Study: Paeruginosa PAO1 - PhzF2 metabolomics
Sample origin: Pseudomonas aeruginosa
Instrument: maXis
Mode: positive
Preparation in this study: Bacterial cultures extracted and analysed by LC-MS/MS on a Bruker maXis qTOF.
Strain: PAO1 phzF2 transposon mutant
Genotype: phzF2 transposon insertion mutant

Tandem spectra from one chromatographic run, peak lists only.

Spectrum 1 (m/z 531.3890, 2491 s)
139.046;0.02 / 141.113;0.02 / 158.966;0.03 / 198.957;0.02
209.046;0.02 / 226.949;0.07 / 242.923;0.02 / 299.202;0.03
362.923;0.02 / 393.211;0.04 / 399.180;0.02 / 426.894;0.03
529.372;0.02 / 531.388;1.00

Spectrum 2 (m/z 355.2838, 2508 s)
99.048;0.05 / 100.078;0.06 / 105.039;0.06 / 106.087;0.05
215.183;0.06 / 296.293;0.11 / 315.230;0.07 / 340.339;0.05
355.282;1.00

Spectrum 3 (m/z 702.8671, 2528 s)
158.964;0.16 / 226.951;1.00 / 227.951;0.04 / 294.939;0.15
362.926;0.26 / 430.915;0.14 / 633.432;0.04

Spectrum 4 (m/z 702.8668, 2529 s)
158.964;0.15 / 226.952;1.00 / 227.957;0.07 / 294.940;0.21
362.929;0.22 / 430.914;0.09

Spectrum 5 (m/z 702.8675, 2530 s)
158.964;0.10 / 226.952;1.00 / 227.956;0.05 / 294.941;0.08
362.928;0.24 / 363.940;0.03 / 364.923;0.03 / 430.916;0.10

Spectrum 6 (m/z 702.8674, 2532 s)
158.964;0.15 / 226.951;1.00 / 227.953;0.08 / 294.936;0.17
362.924;0.12 / 430.913;0.05

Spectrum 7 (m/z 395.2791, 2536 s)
145.041;0.07 / 248.894;0.07 / 307.167;0.07 / 378.259;0.07
379.310;0.04 / 380.311;0.08 / 393.159;0.07 / 393.210;1.00
393.294;0.06 / 395.278;0.14

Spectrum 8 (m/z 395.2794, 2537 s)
211.131;0.08 / 213.126;0.05 / 281.176;0.05 / 357.281;0.05
379.310;0.05 / 393.211;1.00 / 393.339;0.05 / 395.285;0.13

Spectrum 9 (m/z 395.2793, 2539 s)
97.064;0.06 / 123.100;0.08 / 185.116;0.06 / 211.133;0.08
281.113;0.06 / 353.256;0.06 / 379.319;0.19 / 393.211;1.00
393.308;0.05 / 395.283;0.08

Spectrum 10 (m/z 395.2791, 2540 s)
123.938;0.06 / 123.965;0.06 / 184.071;0.05 / 211.126;0.05
232.174;0.05 / 267.159;0.05 / 276.096;0.07 / 282.175;0.06
329.235;0.05 / 393.213;1.00 / 393.303;0.05

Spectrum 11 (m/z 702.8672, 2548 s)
158.964;0.14 / 226.951;1.00 / 227.957;0.05 / 294.937;0.16
362.925;0.25 / 363.928;0.05 / 430.913;0.15

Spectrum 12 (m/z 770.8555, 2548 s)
120.973;0.03 / 158.964;0.22 / 226.951;1.00 / 227.958;0.06
228.960;0.03 / 294.939;0.35 / 362.926;0.38 / 364.932;0.03
430.912;0.27 / 431.918;0.03 / 498.902;0.06 / 634.576;0.03
768.128;0.04

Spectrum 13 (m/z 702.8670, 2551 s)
158.964;0.14 / 226.950;1.00 / 227.953;0.06 / 294.940;0.21
362.926;0.20 / 430.909;0.04

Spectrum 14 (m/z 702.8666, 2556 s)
158.964;0.26 / 160.966;0.04 / 226.951;1.00 / 227.963;0.07
294.940;0.27 / 355.064;0.04 / 362.927;0.29 / 430.911;0.12
701.243;0.04

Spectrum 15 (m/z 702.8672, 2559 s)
158.964;0.17 / 226.952;1.00 / 227.953;0.07 / 294.938;0.20
362.926;0.16 / 430.914;0.06 / 498.900;0.05

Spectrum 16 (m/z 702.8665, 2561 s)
158.964;0.18 / 226.952;1.00 / 227.955;0.06 / 294.939;0.17
333.210;0.03 / 362.928;0.20 / 430.910;0.14

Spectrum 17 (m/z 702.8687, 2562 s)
158.964;0.12 / 159.966;0.04 / 226.951;1.00 / 228.962;0.04
294.939;0.20 / 362.929;0.21 / 430.913;0.04 / 431.923;0.04

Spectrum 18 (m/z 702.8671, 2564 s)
158.964;0.14 / 226.952;1.00 / 227.954;0.06 / 294.939;0.15
362.928;0.25 / 430.918;0.12

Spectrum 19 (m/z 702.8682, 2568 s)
158.964;0.25 / 226.952;1.00 / 227.955;0.12 / 228.954;0.05
294.942;0.19 / 295.944;0.04 / 296.996;0.04 / 362.929;0.19
430.917;0.09 / 659.284;0.04

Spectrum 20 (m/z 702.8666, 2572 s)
158.965;0.10 / 226.953;1.00 / 227.958;0.04 / 294.939;0.19
295.942;0.04 / 362.929;0.25 / 430.918;0.06

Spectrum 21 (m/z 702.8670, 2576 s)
158.964;0.17 / 226.952;1.00 / 227.958;0.07 / 228.960;0.05
294.941;0.17 / 362.929;0.16 / 430.914;0.11 / 498.900;0.03

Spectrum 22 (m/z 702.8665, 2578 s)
90.978;0.04 / 158.963;0.19 / 159.968;0.03 / 226.953;1.00
227.956;0.06 / 294.939;0.14 / 362.929;0.19 / 430.913;0.10
498.900;0.03

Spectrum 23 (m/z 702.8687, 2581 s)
158.963;0.15 / 226.952;1.00 / 294.941;0.13 / 362.929;0.16
430.910;0.08

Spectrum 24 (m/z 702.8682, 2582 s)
158.965;0.12 / 226.953;1.00 / 227.958;0.05 / 228.957;0.06
294.943;0.15 / 362.928;0.14 / 430.917;0.11

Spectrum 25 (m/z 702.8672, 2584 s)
158.965;0.10 / 226.953;1.00 / 227.955;0.07 / 294.940;0.11
295.941;0.03 / 362.928;0.18 / 363.928;0.04 / 430.919;0.08

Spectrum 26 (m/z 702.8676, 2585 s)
158.965;0.14 / 226.953;1.00 / 228.957;0.04 / 294.939;0.14
362.927;0.19 / 430.918;0.09

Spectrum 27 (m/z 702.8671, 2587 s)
90.978;0.03 / 158.965;0.18 / 226.953;1.00 / 227.953;0.13
294.940;0.10 / 362.929;0.24 / 363.931;0.03 / 430.922;0.07
498.936;0.03

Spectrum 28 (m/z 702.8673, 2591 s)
158.965;0.11 / 226.953;1.00 / 227.956;0.06 / 294.940;0.13
295.944;0.04 / 362.928;0.17 / 430.915;0.07

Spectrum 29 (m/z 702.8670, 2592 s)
158.965;0.16 / 226.953;1.00 / 227.957;0.05 / 294.940;0.17
362.929;0.22 / 430.913;0.04

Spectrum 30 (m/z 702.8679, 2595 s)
158.964;0.16 / 226.953;1.00 / 227.956;0.08 / 228.958;0.06
294.943;0.26 / 362.930;0.24 / 430.918;0.09
